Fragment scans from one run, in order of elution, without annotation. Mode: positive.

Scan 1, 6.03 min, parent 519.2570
{"peaks": [[519.2583,999],[195.0579,98],[128.9161,70],[184.8588,64],[104.9459,40],[134.9685,38],[162.0203,32],[186.9646,27]]}

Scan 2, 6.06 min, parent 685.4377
{"peaks": [[685.4382,999],[195.0614,16],[519.2569,12],[184.8616,8],[266.8735,5],[346.7801,5],[284.7907,5],[520.2572,5]]}

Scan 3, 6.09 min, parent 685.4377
{"peaks": [[685.4384,999],[195.0590,19],[520.2626,14],[519.2611,14],[184.8604,11],[346.7741,9],[266.8743,8],[128.9136,6],[405.3453,6],[431.7546,5]]}

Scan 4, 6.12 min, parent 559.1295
{"peaks": [[559.1294,999],[228.9622,43],[184.8609,43],[357.0563,32],[286.9901,20],[301.0424,16],[223.0421,15],[195.0593,15],[299.0520,13],[358.0665,12]]}

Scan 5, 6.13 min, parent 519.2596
{"peaks": [[519.2572,999],[184.8613,218],[104.9512,58],[186.9688,53],[299.0425,52],[195.0588,48],[149.0141,47],[300.0525,47],[431.3469,37],[134.9679,35]]}

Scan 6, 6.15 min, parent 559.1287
{"peaks": [[559.1288,999],[184.8613,32],[357.0558,26],[195.0587,23],[223.0389,20],[225.0338,18],[301.0429,16],[228.9645,12],[300.0428,12],[268.9773,9]]}

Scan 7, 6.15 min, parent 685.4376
{"peaks": [[685.4376,999],[195.0597,10],[228.9618,7],[520.2605,7],[184.8616,7],[262.8441,6],[346.7739,6],[519.2515,5]]}

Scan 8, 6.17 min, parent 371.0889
{"peaks": [[195.0607,999],[284.9931,228],[138.0307,143],[299.0453,116],[196.0642,51],[285.9961,44],[283.0117,44],[268.9624,32],[266.9799,30],[286.9893,29]]}

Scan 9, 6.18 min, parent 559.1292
{"peaks": [[559.1292,999],[301.0450,28],[357.0552,28],[225.0361,20],[195.0610,19],[358.0560,18],[299.0433,16],[223.0414,15],[224.0421,14],[356.0596,13]]}

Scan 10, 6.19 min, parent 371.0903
{"peaks": [[195.0604,999],[284.9924,160],[138.0291,138],[299.0450,92],[196.0643,65],[285.9922,43],[266.9797,41],[268.9576,32],[72.9962,27],[283.0117,26]]}

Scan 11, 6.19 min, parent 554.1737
{"peaks": [[223.0396,999],[355.0574,959],[299.0459,959],[225.0196,569],[284.9922,517],[356.0578,375],[224.0396,243],[357.0581,238],[300.0475,229],[195.0600,208]]}

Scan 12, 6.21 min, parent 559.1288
{"peaks": [[559.1301,999],[184.8610,57],[225.0213,23],[224.0450,22],[301.0432,21],[225.0381,21],[228.9575,21],[357.0579,18],[358.0517,18],[223.0433,16]]}

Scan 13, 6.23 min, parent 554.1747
{"peaks": [[223.0400,999],[195.0605,841],[355.0587,809],[299.0441,733],[225.0203,431],[184.8590,269],[363.1582,269],[284.9909,237],[224.0421,226],[356.0538,176]]}

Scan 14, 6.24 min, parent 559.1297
{"peaks": [[559.1299,999],[184.8594,60],[195.0581,57],[223.0408,22],[228.9622,19],[224.0426,19],[357.0592,18],[519.2591,18],[302.0485,15],[299.0469,15]]}

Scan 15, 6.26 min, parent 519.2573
{"peaks": [[519.2572,999],[184.8594,212],[186.9687,101],[195.0618,54],[299.0457,51],[104.9464,36],[225.0882,33],[128.9136,32]]}

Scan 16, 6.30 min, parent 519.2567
{"peaks": [[519.2579,999],[184.8639,116],[195.0596,48],[186.9649,47],[299.0440,41],[384.7719,31],[189.9416,30],[296.8865,29]]}

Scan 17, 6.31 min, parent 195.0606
{"peaks": [[138.0303,999],[195.0607,303],[110.0298,206],[123.0039,124],[139.0334,75],[83.0127,65],[108.9982,39]]}

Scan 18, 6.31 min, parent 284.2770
{"peaks": [[284.2781,999],[88.0283,145],[102.0484,93],[120.9488,72],[116.0666,64],[186.1572,48],[130.0874,46]]}

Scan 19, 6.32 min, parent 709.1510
{"peaks": [[709.1518,999],[495.2652,224],[607.3902,221],[184.8574,208],[663.4561,169],[551.3250,162],[266.8759,132],[552.3233,131],[195.0616,119],[496.2678,109]]}

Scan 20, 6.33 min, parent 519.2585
{"peaks": [[519.2579,999],[184.8580,160],[182.8628,63],[381.2827,51],[185.8587,42],[242.8322,36],[195.0627,35],[346.7828,34],[121.0319,29],[268.9755,29]]}

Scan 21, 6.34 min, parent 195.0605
{"peaks": [[138.0302,999],[195.0608,269],[110.0297,206],[123.0041,99],[139.0326,72],[83.0129,55],[108.9982,45]]}

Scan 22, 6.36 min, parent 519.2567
{"peaks": [[519.2577,999],[184.8605,156],[195.0607,63],[134.9657,39]]}

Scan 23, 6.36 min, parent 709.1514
{"peaks": [[709.1512,999],[663.4614,249],[607.3881,229],[551.3278,209],[184.8583,197],[495.2591,183],[664.4579,127],[346.7736,124],[496.2692,100],[608.3994,98]]}

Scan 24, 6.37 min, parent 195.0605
{"peaks": [[138.0303,999],[195.0609,288],[110.0299,206],[123.0041,118],[139.0329,81],[83.0127,61],[108.9974,38]]}

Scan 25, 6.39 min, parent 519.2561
{"peaks": [[519.2559,999],[184.8607,181],[195.0616,54],[435.2149,39],[517.3967,38],[186.9658,36],[128.9176,34]]}

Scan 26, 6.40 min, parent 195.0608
{"peaks": [[138.0303,999],[195.0612,302],[110.0299,236],[123.0040,111],[139.0334,75],[83.0128,68],[108.9974,33]]}

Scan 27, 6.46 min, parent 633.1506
{"peaks": [[633.1490,999],[184.8606,60],[346.7776,57],[355.0577,27],[195.0598,23],[357.0567,22],[120.9487,17],[300.0484,15],[284.8019,13],[361.0069,12]]}

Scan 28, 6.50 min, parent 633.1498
{"peaks": [[633.1505,999],[357.0557,31],[356.0577,15],[301.0473,10],[184.8570,10],[223.0400,9],[286.9907,9],[299.0475,8],[225.0353,7],[358.0612,7]]}

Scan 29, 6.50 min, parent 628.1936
{"peaks": [[355.0578,999],[299.0452,696],[223.0404,593],[359.0177,316],[284.9911,273],[356.0594,271],[225.0197,218],[371.0944,208],[357.0543,196],[224.0407,178]]}

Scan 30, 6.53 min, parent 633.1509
{"peaks": [[633.1504,999],[357.0561,25],[223.0396,19],[355.0565,14],[301.0432,14],[356.0590,12],[358.0556,12],[361.0156,9],[225.0349,8],[299.0483,8]]}

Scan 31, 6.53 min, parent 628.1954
{"peaks": [[355.0580,999],[223.0397,656],[299.0454,577],[284.9931,357],[356.0595,329],[359.0164,245],[225.0200,239],[371.0895,213],[357.0565,204],[300.0464,176]]}

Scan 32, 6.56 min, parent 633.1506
{"peaks": [[633.1500,999],[357.0555,30],[355.0583,17],[223.0385,16],[299.0454,15],[301.0423,14],[356.0573,14],[225.0294,11],[361.0135,10],[286.9913,10]]}

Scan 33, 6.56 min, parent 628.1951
{"peaks": [[355.0571,999],[299.0450,631],[223.0404,556],[284.9920,490],[356.0589,346],[359.0174,312],[225.0196,267],[357.0567,223],[371.0904,198],[300.0489,185]]}

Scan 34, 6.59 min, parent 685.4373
{"peaks": [[685.4374,999]]}

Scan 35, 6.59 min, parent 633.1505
{"peaks": [[633.1498,999],[357.0561,39],[223.0403,34],[301.0455,28],[356.0570,27],[355.0573,21],[284.9930,20],[346.7736,17],[184.8602,16],[225.0309,14]]}

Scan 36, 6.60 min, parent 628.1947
{"peaks": [[355.0583,999],[299.0446,550],[223.0394,487],[356.0577,390],[284.9930,376],[359.0186,271],[225.0206,205],[371.0898,197],[357.0557,170],[300.0473,134]]}

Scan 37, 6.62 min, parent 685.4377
{"peaks": [[685.4378,999]]}

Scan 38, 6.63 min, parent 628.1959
{"peaks": [[355.0592,999],[223.0402,620],[299.0467,513],[284.9922,425],[359.0175,275],[371.0893,233],[356.0592,219],[225.0180,210],[224.0411,162],[297.0663,143]]}

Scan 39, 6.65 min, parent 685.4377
{"peaks": [[685.4377,999],[184.8584,6]]}

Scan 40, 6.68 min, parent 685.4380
{"peaks": [[685.4379,999],[184.8605,5]]}

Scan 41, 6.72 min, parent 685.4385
{"peaks": [[685.4387,999]]}

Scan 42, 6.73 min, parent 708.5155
{"peaks": [[607.3908,999],[551.3275,976],[663.4553,693],[495.2638,631],[608.3947,378],[552.3275,295],[664.4552,246],[184.8593,221],[496.2669,200],[665.4622,134]]}

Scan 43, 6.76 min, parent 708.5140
{"peaks": [[551.3279,999],[607.3939,999],[495.2617,977],[663.4555,903],[552.3320,542],[664.4557,416],[608.3959,413],[496.2629,259],[184.8632,232],[284.7953,123]]}

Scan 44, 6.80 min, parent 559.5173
{"peaks": [[559.5157,999],[184.8605,101],[346.7761,42],[557.4371,39],[195.0663,38],[519.2626,38],[267.8716,28],[228.9574,24],[226.8624,21],[185.8612,21]]}

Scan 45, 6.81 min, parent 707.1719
{"peaks": [[707.1708,999],[551.3262,67],[607.3908,63],[495.2627,51],[663.4578,48],[552.3271,30],[608.3961,26],[664.4568,25],[357.0552,20],[355.0577,17]]}

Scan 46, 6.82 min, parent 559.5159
{"peaks": [[559.5154,999],[184.8607,111],[557.4274,66],[195.0605,64],[347.7812,24],[185.8611,23],[519.2582,22],[335.2063,21],[242.8254,21],[175.0035,19]]}

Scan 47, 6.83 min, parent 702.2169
{"peaks": [[355.0578,999],[299.0443,544],[223.0395,444],[359.0171,400],[284.9937,338],[371.0898,331],[356.0586,288],[357.0552,221],[429.0803,219],[300.0465,194]]}

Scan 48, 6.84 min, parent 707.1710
{"peaks": [[707.1710,999],[551.3268,47],[607.3891,28],[663.4532,28],[495.2624,26],[608.3921,18],[357.0577,15],[552.3287,13],[356.0589,11],[496.2669,10]]}

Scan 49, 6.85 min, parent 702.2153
{"peaks": [[355.0585,999],[223.0400,557],[299.0463,521],[359.0176,438],[356.0574,327],[371.0894,324],[284.9931,285],[357.0561,229],[429.0809,190],[225.0224,173]]}

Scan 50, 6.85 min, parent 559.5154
{"peaks": [[559.5146,999],[557.4367,132],[184.8612,82],[346.7790,28],[195.0617,28],[134.9646,25],[225.8569,20],[262.8482,19]]}

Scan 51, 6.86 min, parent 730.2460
{"peaks": [[686.4413,999],[687.4446,306],[685.4366,277],[467.0954,67],[688.4474,50],[541.1171,48],[285.0206,41],[469.0961,29],[542.1210,29],[468.0978,28]]}

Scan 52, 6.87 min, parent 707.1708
{"peaks": [[707.1708,999],[551.3280,25],[663.4541,22],[607.3929,21],[357.0545,21],[495.2611,18],[664.4603,10],[223.0406,10],[299.0460,9],[355.0568,9]]}

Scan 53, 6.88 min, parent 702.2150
{"peaks": [[355.0579,999],[299.0453,543],[223.0400,462],[359.0162,437],[356.0590,341],[284.9918,314],[371.0892,269],[357.0569,248],[429.0802,216],[225.0196,189]]}

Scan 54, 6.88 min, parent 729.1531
{"peaks": [[685.4374,999],[686.4407,593],[687.4448,166],[467.0953,55],[541.1170,36],[285.0210,30],[688.4478,25],[542.1183,20]]}

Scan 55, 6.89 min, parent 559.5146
{"peaks": [[559.5147,999],[557.4350,96],[184.8596,91],[346.7799,20],[195.0628,19]]}

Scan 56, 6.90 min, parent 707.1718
{"peaks": [[707.1720,999],[551.3286,37],[607.3895,27],[495.2602,24],[663.4565,22],[608.3917,15],[357.0565,14],[552.3262,13],[664.4583,12],[496.2649,9]]}

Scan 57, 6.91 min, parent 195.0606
{"peaks": [[138.0302,999],[195.0607,269],[110.0297,199],[123.0039,117],[139.0327,80],[83.0124,52],[108.9980,26]]}

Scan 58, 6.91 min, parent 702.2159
{"peaks": [[355.0582,999],[299.0460,614],[223.0401,494],[359.0164,464],[356.0596,421],[284.9916,269],[371.0906,250],[429.0836,220],[360.0154,193],[357.0578,153]]}

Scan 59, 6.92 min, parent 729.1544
{"peaks": [[685.4377,999],[686.4422,619],[687.4442,160],[688.4479,32]]}

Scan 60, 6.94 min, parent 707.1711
{"peaks": [[707.1715,999],[607.3919,86],[551.3259,73],[663.4552,62],[495.2617,57],[664.4558,28],[608.3937,28],[496.2648,20],[552.3289,20],[357.0541,14]]}

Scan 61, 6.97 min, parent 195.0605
{"peaks": [[138.0302,999],[195.0601,283],[110.0298,236],[123.0040,136],[139.0328,72],[83.0129,64],[108.9977,32],[111.0324,24]]}

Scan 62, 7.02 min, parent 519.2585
{"peaks": [[519.2568,999],[184.8601,146],[346.7733,34],[134.9647,30],[517.3814,29],[209.0492,23],[516.4464,23],[196.9643,21]]}

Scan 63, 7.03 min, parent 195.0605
{"peaks": [[138.0302,999],[195.0605,306],[110.0303,275],[123.0037,123],[139.0330,101],[83.0128,62],[108.9985,37],[68.9936,20]]}

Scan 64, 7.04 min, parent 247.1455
{"peaks": [[124.0480,999],[148.0521,310],[184.8618,109],[125.0525,74],[83.0121,53],[107.9256,53]]}

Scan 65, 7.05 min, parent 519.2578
{"peaks": [[519.2574,999],[184.8599,153],[185.8601,45],[269.8490,35],[266.8702,35],[202.8740,35],[104.9478,33],[517.3599,29],[195.0699,28],[176.0364,25]]}

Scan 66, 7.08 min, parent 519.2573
{"peaks": [[519.2564,999],[184.8607,114],[71.9293,35],[517.3599,27],[242.8251,26],[186.8556,26],[134.9661,24],[239.0720,23],[195.0704,22]]}

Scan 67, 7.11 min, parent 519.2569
{"peaks": [[519.2578,999],[184.8593,101],[266.8739,29],[517.3657,27],[104.9449,25],[185.8620,22],[160.9855,22],[202.8738,19],[517.4531,19]]}

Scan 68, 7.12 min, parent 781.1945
{"peaks": [[781.1937,999],[184.8624,20],[346.7749,17],[116.0679,14],[446.7100,12],[779.2475,12],[357.0499,11],[366.8056,11],[116.1034,10],[559.5190,9]]}

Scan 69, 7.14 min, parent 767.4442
{"peaks": [[685.4395,999],[686.4410,442],[102.0845,87],[687.4480,84],[184.8612,69],[346.7757,54],[266.8706,37],[228.9599,29],[284.8023,29],[242.8262,29]]}

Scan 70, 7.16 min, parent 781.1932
{"peaks": [[781.1931,999],[355.0562,8],[299.0507,8],[357.0576,7],[223.0381,6],[356.0550,6],[286.9930,5]]}

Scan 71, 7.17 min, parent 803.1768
{"peaks": [[541.1184,999],[467.0966,720],[542.1189,539],[359.0456,533],[468.1013,328],[543.1187,287],[469.0957,201],[285.0197,196],[801.5749,182],[360.0481,168]]}

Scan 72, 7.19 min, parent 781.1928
{"peaks": [[781.1931,999],[357.0551,11],[355.0593,8],[223.0390,7],[356.0668,7],[299.0471,5]]}

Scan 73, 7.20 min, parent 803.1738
{"peaks": [[541.1205,999],[467.0983,923],[359.0456,706],[542.1188,437],[468.1004,349],[543.1201,340],[469.0955,281],[285.0216,181],[801.5757,173],[361.0443,172]]}

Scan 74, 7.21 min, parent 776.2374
{"peaks": [[355.0582,999],[299.0464,611],[223.0400,468],[359.0166,450],[371.0899,444],[356.0585,357],[429.0801,280],[284.9911,252],[372.0914,197],[297.0682,167]]}

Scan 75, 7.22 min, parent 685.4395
{"peaks": [[685.4393,999]]}

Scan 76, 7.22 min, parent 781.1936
{"peaks": [[781.1932,999],[357.0583,13],[356.0600,10],[299.0489,9],[355.0594,9],[373.0866,7],[223.0404,6],[361.0137,5]]}

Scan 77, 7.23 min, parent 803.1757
{"peaks": [[541.1194,999],[467.0973,834],[359.0464,563],[542.1221,424],[468.0980,340],[543.1172,297],[469.0955,206],[285.0205,177],[360.0452,143],[361.0435,89]]}

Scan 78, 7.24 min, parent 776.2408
{"peaks": [[355.0591,999],[223.0412,435],[299.0468,413],[359.0170,390],[371.0918,384],[356.0601,304],[357.0574,256],[284.9926,251],[429.0797,236],[300.0461,143]]}

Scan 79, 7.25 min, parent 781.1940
{"peaks": [[781.1933,999],[357.0592,11],[355.0597,10],[356.0577,7],[301.0456,6]]}

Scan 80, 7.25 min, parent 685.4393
{"peaks": [[685.4389,999]]}

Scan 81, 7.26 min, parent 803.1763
{"peaks": [[541.1198,999],[467.0971,773],[359.0464,525],[542.1196,456],[468.0984,291],[543.1186,286],[285.0211,150],[469.0941,149],[360.0464,146],[544.1180,120]]}

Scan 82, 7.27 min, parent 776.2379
{"peaks": [[355.0598,999],[299.0452,534],[359.0170,499],[223.0409,354],[371.0935,344],[356.0600,254],[284.9924,205],[429.0840,185],[372.0925,175],[357.0576,159]]}

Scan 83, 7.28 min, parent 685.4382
{"peaks": [[685.4380,999]]}

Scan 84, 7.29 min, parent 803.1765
{"peaks": [[541.1212,999],[467.0961,748],[359.0460,503],[542.1180,414],[543.1165,393],[468.0977,369],[469.0928,225],[285.0212,208],[360.0468,175],[544.1169,139]]}

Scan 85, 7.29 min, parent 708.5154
{"peaks": [[551.3262,999],[607.3919,841],[495.2643,730],[663.4558,667],[608.3937,334],[552.3307,331],[664.4634,308],[496.2677,172],[609.3947,165],[268.9778,77]]}

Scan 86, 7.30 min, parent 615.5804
{"peaks": [[615.5811,999],[184.8578,50],[186.9661,49],[613.5276,48],[104.9499,43],[195.0612,41],[348.8811,33],[266.8707,32],[346.7786,31],[175.0068,27]]}

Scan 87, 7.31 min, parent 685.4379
{"peaks": [[685.4377,999]]}

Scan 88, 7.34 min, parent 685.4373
{"peaks": [[685.4375,999]]}

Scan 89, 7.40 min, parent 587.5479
{"peaks": [[587.5485,999],[184.8607,119],[585.5264,118],[186.9659,64],[323.1425,50],[156.9544,49],[166.9786,46],[134.9664,46],[182.8627,43],[366.8017,43]]}

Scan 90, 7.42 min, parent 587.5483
{"peaks": [[587.5497,999],[585.5261,111],[184.8565,90],[156.9542,48],[104.9493,42],[346.7769,35],[160.9852,33],[132.9500,31],[266.8745,27],[186.9689,27]]}

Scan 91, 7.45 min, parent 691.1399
{"peaks": [[691.1418,999],[688.4469,178],[687.4459,171],[184.8598,89],[266.8770,51],[284.7985,33],[186.9645,24],[689.4658,24],[551.3302,19],[366.8099,17]]}

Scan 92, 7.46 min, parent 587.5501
{"peaks": [[587.5486,999],[184.8601,162],[585.5377,129],[186.9674,61],[284.7969,48],[132.9506,40],[565.9034,33],[366.8158,32],[104.9461,31],[176.0333,29]]}

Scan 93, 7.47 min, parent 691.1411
{"peaks": [[691.1414,999],[687.4474,196],[688.4460,169],[689.4570,75],[186.9689,35],[160.9864,32],[184.8637,29],[647.3660,24],[629.5577,21],[509.2052,20]]}

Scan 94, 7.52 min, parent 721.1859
{"peaks": [[685.4401,999],[721.1862,516],[184.8605,66],[134.9681,48],[186.9709,38],[686.4427,37],[459.1996,34],[120.9499,33],[228.9628,28],[64.9258,27]]}

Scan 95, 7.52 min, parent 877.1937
{"peaks": [[541.1180,999],[542.1210,542],[433.0677,437],[467.0962,432],[543.1177,422],[359.0443,398],[468.0960,166],[434.0701,155],[360.0458,132],[615.1394,120]]}

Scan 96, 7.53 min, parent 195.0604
{"peaks": [[138.0299,999],[195.0603,278],[110.0294,199],[123.0041,154],[83.0127,85],[139.0322,75],[108.9968,56]]}

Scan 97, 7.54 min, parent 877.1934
{"peaks": [[541.1168,999],[542.1176,481],[467.0975,427],[543.1156,364],[359.0442,303],[433.0667,237],[468.0938,123],[544.1166,108],[434.0703,102],[217.0790,96]]}

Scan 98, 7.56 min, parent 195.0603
{"peaks": [[138.0301,999],[195.0594,330],[110.0305,260],[123.0041,108],[139.0330,85],[83.0131,46],[111.0335,44],[108.9971,23]]}

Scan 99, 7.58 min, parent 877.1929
{"peaks": [[541.1165,999],[542.1182,466],[359.0446,373],[467.0952,364],[433.0657,310],[543.1155,283],[468.0967,165],[434.0682,141],[469.0972,127],[615.1411,110]]}

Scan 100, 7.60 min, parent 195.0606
{"peaks": [[138.0300,999],[195.0605,291],[110.0294,249],[123.0031,137],[83.0124,67],[139.0337,63],[108.9981,35],[111.0157,29]]}

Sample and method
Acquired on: impact HD
Run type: blank
Study: Paenibacillus and Pseudomonas | coffee culture | MS POS
Keywords: Coffee, Microbial culture
Accession: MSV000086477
